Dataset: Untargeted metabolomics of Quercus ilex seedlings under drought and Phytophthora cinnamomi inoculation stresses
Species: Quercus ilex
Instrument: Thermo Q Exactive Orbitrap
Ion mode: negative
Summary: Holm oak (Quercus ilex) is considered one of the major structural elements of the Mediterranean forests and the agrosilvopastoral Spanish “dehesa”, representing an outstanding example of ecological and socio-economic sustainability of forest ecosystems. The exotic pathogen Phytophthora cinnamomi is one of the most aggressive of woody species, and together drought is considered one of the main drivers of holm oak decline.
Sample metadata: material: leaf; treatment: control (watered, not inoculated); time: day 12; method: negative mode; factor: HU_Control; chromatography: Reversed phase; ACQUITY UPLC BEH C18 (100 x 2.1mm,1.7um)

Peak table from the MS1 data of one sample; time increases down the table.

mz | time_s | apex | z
512.203 | 375 | 8.4e5 | 1
417.082 | 376 | 4.5e6 | 1
445.169 | 376 | 2.2e6 | 1
377.181 | 376 | 6.8e6 | 1
631.221 | 376 | 9.3e5 | 1
565.228 | 376 | 2.0e6 | 1
517.228 | 376 | 1.8e6 | 1
555.224 | 376 | 1.5e6 | 1
611.234 | 376 | 1.4e6 | 1
679.221 | 376 | 7.8e5 | 1
563.234 | 377 | 1.7e6 | 1
787.172 | 377 | 4.2e6 | 1
557.239 | 377 | 2.6e6 | 1
505.171 | 377 | 1.1e6 | 1
481.150 | 377 | 9.1e5 | 1
441.197 | 377 | 5.3e6 | 1
509.184 | 377 | 2.3e6 | 1
78.959 | 378 | 2.4e6 | -
533.127 | 378 | 1.2e6 | 1
745.270 | 378 | 1.1e6 | 1
113.556 | 378 | 9.1e5 | -
112.982 | 378 | 3.1e6 | -
417.213 | 378 | 2.5e6 | 1
419.134 | 378 | 2.0e6 | 1
643.130 | 378 | 1.0e6 | 1
461.145 | 378 | 8.4e5 | 1
405.168 | 378 | 2.8e6 | 1
467.168 | 378 | 2.6e6 | 1
395.192 | 378 | 1.3e6 | 1
551.270 | 378 | 1.2e6 | 1
485.201 | 378 | 8.9e5 | 1
535.181 | 378 | 8.3e5 | 1
130.944 | 379 | 5.4e6 | -
241.108 | 379 | 3.4e6 | 1
617.245 | 379 | 1.6e6 | 1
539.155 | 379 | 1.1e6 | 1
553.229 | 379 | 4.5e6 | 1
517.191 | 379 | 1.2e6 | 1
112.419 | 379 | 8.0e5 | -
509.145 | 380 | 1.4e6 | 1
216.928 | 380 | 8.7e5 | -
569.223 | 380 | 2.7e6 | 1
511.181 | 380 | 1.7e6 | 1
375.166 | 380 | 2.5e6 | 1
805.292 | 380 | 2.3e6 | 1
621.216 | 380 | 1.4e6 | 1
451.218 | 380 | 1.3e6 | 1
461.072 | 380 | 1.1e6 | 1
533.223 | 380 | 1.1e6 | 1
631.260 | 380 | 8.1e5 | 1
384.935 | 381 | 3.0e6 | -
501.161 | 381 | 1.8e6 | 1
328.025 | 381 | 1.4e6 | 1
633.255 | 381 | 1.4e6 | 1
197.963 | 381 | 7.7e5 | -
599.234 | 381 | 4.7e6 | 1
435.093 | 381 | 1.6e6 | 1
512.203 | 381 | 1.4e6 | 1
451.140 | 381 | 1.9e6 | 1
315.145 | 381 | 1.8e6 | 1
583.239 | 381 | 1.3e6 | 1
251.090 | 381 | 1.1e6 | -
511.240 | 381 | 8.6e5 | 1
587.234 | 382 | 7.7e6 | 1
555.207 | 382 | 3.0e6 | 1
387.144 | 382 | 2.7e6 | 1
655.222 | 382 | 2.1e6 | 1
112.419 | 382 | 7.9e5 | -
501.138 | 382 | 1.8e6 | 1
449.203 | 382 | 1.4e6 | 1
485.127 | 382 | 9.5e5 | 1
401.048 | 383 | 1.2e6 | 1
153.092 | 383 | 5.8e6 | 1
219.064 | 383 | 3.9e6 | 1
675.286 | 383 | 2.4e6 | 1
645.276 | 383 | 1.1e6 | -
287.050 | 383 | 9.5e5 | -
653.206 | 383 | 4.6e6 | 1
575.190 | 383 | 1.1e6 | 1
637.190 | 383 | 9.5e5 | 1
112.982 | 384 | 2.9e6 | -
421.280 | 384 | 2.7e6 | 1
607.200 | 384 | 1.6e6 | 1
485.334 | 384 | 1.3e6 | 1
112.981 | 384 | 3.0e6 | -
145.087 | 384 | 1.5e6 | -
553.321 | 384 | 8.8e5 | 1
429.176 | 384 | 5.6e6 | 1
495.187 | 384 | 2.8e6 | 1
437.166 | 384 | 1.5e6 | -
209.079 | 384 | 1.0e6 | -
775.281 | 384 | 1.1e6 | 1
447.093 | 385 | 4.4e6 | 1
417.213 | 385 | 3.3e6 | 1
445.150 | 385 | 1.4e6 | 1
421.163 | 385 | 1.0e6 | 1
577.211 | 385 | 3.6e6 | 1
485.200 | 385 | 1.8e6 | 1
551.270 | 385 | 1.7e6 | 1
641.114 | 385 | 1.4e6 | 1
